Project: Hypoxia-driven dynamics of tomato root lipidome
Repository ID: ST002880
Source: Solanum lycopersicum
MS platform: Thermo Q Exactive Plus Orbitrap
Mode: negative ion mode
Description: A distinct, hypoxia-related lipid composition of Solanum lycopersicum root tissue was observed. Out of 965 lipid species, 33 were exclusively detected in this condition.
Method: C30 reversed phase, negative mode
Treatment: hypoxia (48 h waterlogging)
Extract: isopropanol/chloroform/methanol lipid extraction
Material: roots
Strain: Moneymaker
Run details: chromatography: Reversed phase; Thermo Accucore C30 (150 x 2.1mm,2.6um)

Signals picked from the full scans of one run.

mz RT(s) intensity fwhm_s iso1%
112.9977 906 6.9e4 18 -
336.8558 906 6.3e4 21 -
731.4874 906 6.2e4 25 36
332.8268 906 5.6e4 17 -
812.5456 906 5.3e4 18 -
766.5396 907 4.6e5 11 46
685.4818 907 3.3e5 25 41
114.9327 907 2.9e5 42 -
112.9801 907 2.0e5 20 -
112.9449 907 1.8e5 19 -
130.9278 907 1.6e5 29 -
799.5581 907 1.4e5 10 49
115.9151 907 7.2e4 20 -
115.8785 907 6.1e4 17 -
158.9088 907 6.1e4 16 -
160.9345 907 5.9e4 16 -
113.9249 909 4.5e5 22 -
258.9008 909 3.1e5 16 -
112.9874 909 1.6e5 26 -
341.8574 909 1.5e5 20 -
113.0243 909 9.4e4 6 -
118.9352 909 8.8e4 36 -
180.9726 909 8.8e4 27 -
199.8504 909 7.9e4 18 -
102.9305 909 7.8e4 22 -
407.1690 909 6.9e4 25 24
259.9007 909 6.8e4 18 -
261.9142 909 6.7e4 23 -
343.8525 909 5.3e4 20 -
119.9230 909 5.2e4 19 -
115.9229 909 5.2e4 18 -
118.9229 911 3.6e5 19 -
145.0495 911 3.6e5 108 -
101.9323 911 3.0e5 39 9
226.9782 911 2.7e5 13 -
100.9245 911 2.5e5 40 -
342.8552 911 2.1e5 22 -
118.9255 911 1.7e5 39 -
112.9882 911 1.7e5 50 -
200.8582 911 1.7e5 18 -
551.1991 911 1.4e5 13 -
186.8873 911 7.4e4 27 -
145.9256 911 7.1e4 20 -
128.9273 911 7.0e4 21 -
303.8987 911 7.0e4 16 -
189.8883 911 6.5e4 14 -
583.1364 911 6.3e4 14 40
115.9236 911 6.2e4 38 -
340.8598 911 6.2e4 24 -
695.4660 911 5.6e4 30 -
183.8972 911 5.1e4 20 -
112.9803 912 1.9e5 39 -
112.9809 912 1.7e5 24 -
643.1788 912 1.6e5 22 61
114.9885 912 1.2e5 51 -
127.0388 912 9.9e4 43 -
158.9676 912 8.9e4 27 -
598.1913 912 8.2e4 16 28
101.9227 912 8.0e4 37 -
158.9690 912 6.5e4 14 -
115.9158 912 5.5e4 17 -
334.8550 912 5.1e4 14 -
113.0231 914 2.3e5 17 -
159.0393 914 6.2e4 42 -
115.9596 914 6.0e4 32 -
146.9224 915 2.6e5 20 -
216.8533 915 1.5e5 6 -
726.4982 915 5.5e4 11 59
121.0282 917 2.9e5 78 -
612.5213 917 6.1e4 12 57
876.4550 917 5.8e4 14 -
680.5085 917 5.4e4 13 44
812.5817 919 6.5e4 14 45
773.5341 921 1.8e5 15 54
877.4527 921 1.2e5 14 51
778.5607 923 1.3e5 15 49
770.5339 923 1.0e5 15 51
112.9975 923 6.9e4 11 -
567.3823 924 3.6e5 11 35
951.5131 924 1.8e5 11 70
216.8534 924 1.5e5 11 -
702.5085 924 1.4e5 25 41
136.8904 924 1.1e5 32 -
213.9102 924 1.0e5 36 -
134.8934 926 3.4e5 32 -
954.6595 928 3.9e5 11 62
258.9008 928 3.1e5 8 -
112.9461 928 1.5e5 18 -
736.4923 928 1.2e5 9 42
766.5393 928 1.1e5 8 41
160.9174 928 1.1e5 13 -
582.5104 928 9.8e4 11 36
937.6113 928 6.9e4 9 59
303.8986 928 6.0e4 9 -
115.8794 928 5.4e4 9 -
210.9159 928 5.4e4 16 -
157.9000 928 5.2e4 33 -
334.8550 928 5.0e4 8 -
761.5342 929 3.5e5 11 42
146.9265 929 7.0e4 12 -
158.8922 929 6.6e4 25 -
228.9055 929 6.0e4 14 -
176.9124 929 5.9e4 13 -
115.9602 929 5.7e4 11 -
115.9151 929 5.3e4 22 -
193.9307 929 5.2e4 15 -
411.3845 932 4.4e5 13 27
842.5919 936 2.3e5 14 50
523.3560 936 9.4e4 11 31
116.9196 941 4.0e5 8 -
601.3436 941 3.5e5 13 38
863.5659 941 6.0e4 15 69
788.5466 942 1.2e5 11 38
787.5512 942 6.6e4 11 -
715.3367 942 5.6e4 11 50
112.9802 943 1.7e5 24 -
963.6265 944 3.8e5 11 56
825.5740 945 3.4e5 10 52
112.9977 945 6.9e4 24 -
587.4683 947 2.5e5 12 37
551.1989 950 3.0e5 29 29
113.0230 950 2.4e5 28 -
607.4581 950 5.5e4 8 -
800.5452 950 5.5e4 9 -
146.9225 952 3.2e5 33 7
547.3618 952 2.6e5 19 33
112.9883 953 1.8e5 104 -
979.5224 953 5.3e4 12 52
989.6424 956 1.7e5 14 64
112.9462 956 1.4e5 4 -
812.5452 958 3.9e5 12 50
112.9805 958 2.0e5 31 -
690.5083 958 1.2e5 12 -
127.0387 958 1.0e5 8 -
158.8920 958 7.3e4 19 -
749.5340 959 2.9e5 11 39
407.1688 959 8.7e4 32 -
299.9192 959 5.1e4 33 -
219.8782 961 2.3e5 32 -
112.9451 961 1.9e5 11 -
134.9206 961 1.2e5 19 -
188.8871 961 1.2e5 31 -
330.8569 961 8.0e4 11 -
176.9124 961 6.7e4 16 -
204.8820 961 5.8e4 29 -
212.8490 961 5.7e4 13 -
189.9204 963 4.9e5 32 -
133.9224 963 4.2e5 31 12
142.9279 963 3.9e5 19 -
130.9278 963 2.0e5 22 -
221.8784 963 1.7e5 24 -
218.8775 963 1.6e5 29 -
190.8876 963 1.5e5 31 -
213.9102 963 1.4e5 16 -
216.8533 963 9.7e4 32 -
128.9273 963 8.9e4 16 -
115.9152 963 7.2e4 18 -
158.9093 963 6.8e4 13 -
160.9901 963 6.4e4 17 -
256.9062 963 6.1e4 11 -
180.8832 963 5.4e4 20 -
118.9229 964 4.7e5 17 -
101.9323 964 3.5e5 19 7
114.9327 964 3.4e5 20 -
117.9178 964 3.2e5 19 -
134.8934 964 3.1e5 13 -
145.9301 964 2.8e5 22 -
200.8582 964 2.5e5 11 -
131.9144 964 1.9e5 19 13
199.8504 964 1.4e5 13 -
303.8986 964 1.4e5 13 31
160.9174 964 1.3e5 14 -
336.8558 964 1.2e5 11 -
102.9306 964 1.1e5 17 -
136.8904 964 1.0e5 10 -
259.9007 964 9.7e4 11 -
228.9938 964 9.4e4 216 -
160.9345 964 9.3e4 14 -
828.5761 964 8.9e4 13 50
583.1365 964 7.1e4 31 38
334.8549 964 6.0e4 13 -
228.9055 964 6.0e4 33 -
190.9205 964 5.7e4 29 -
201.8585 964 5.6e4 10 -
157.9000 964 5.5e4 14 -
193.9308 964 5.3e4 6 -
226.9781 966 3.7e5 19 -
118.9352 966 1.1e5 20 -
127.0388 966 1.0e5 27 -
101.9400 966 9.6e4 17 -
161.8930 966 9.6e4 20 -
164.8945 966 9.2e4 19 -
112.9895 966 9.0e4 70 -
158.8922 966 9.0e4 13 -
770.5710 966 8.5e4 10 41
101.9227 966 8.4e4 22 -
210.9160 966 7.8e4 16 -
333.8560 966 7.3e4 11 -
115.9593 966 6.9e4 30 -
158.9690 966 6.9e4 16 -
